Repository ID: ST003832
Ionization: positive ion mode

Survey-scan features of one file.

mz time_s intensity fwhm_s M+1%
591.216 311 2.6e5 48 -
523.182 311 2.4e5 27 -
207.018 311 3.8e4 17 -
583.203 313 1.2e5 50 -
590.220 313 8.0e4 51 -
532.199 313 7.8e4 53 -
747.318 314 1.4e5 39 36
638.206 314 1.2e5 38 -
209.092 314 1.1e5 27 -
645.224 314 5.8e4 42 -
129.139 314 4.9e4 36 -
145.986 314 4.5e4 12 -
746.322 314 4.4e4 14 -
159.076 314 4.0e4 18 -
164.092 314 3.8e4 12 -
582.184 314 3.7e4 14 -
530.199 316 1.4e5 51 -
139.114 316 1.0e5 27 -
559.189 316 8.4e4 48 -
592.220 316 6.1e4 36 -
222.061 316 4.2e4 15 -
481.194 316 3.6e4 20 -
337.160 317 1.0e5 27 -
139.114 317 9.4e4 21 -
344.177 317 5.8e4 8 -
126.074 317 5.2e4 32 -
298.096 319 6.7e4 47 -
615.227 319 5.4e4 27 -
171.029 319 5.2e4 20 -
123.040 319 5.1e4 93 -
457.303 319 4.7e4 21 -
491.081 319 4.2e4 12 -
161.165 319 3.4e4 11 -
552.173 320 1.5e5 47 -
193.090 320 4.0e4 32 -
193.133 320 3.8e4 14 -
386.073 322 6.1e4 51 -
230.113 322 5.7e4 24 -
464.160 322 5.0e4 11 -
103.955 322 4.8e4 17 -
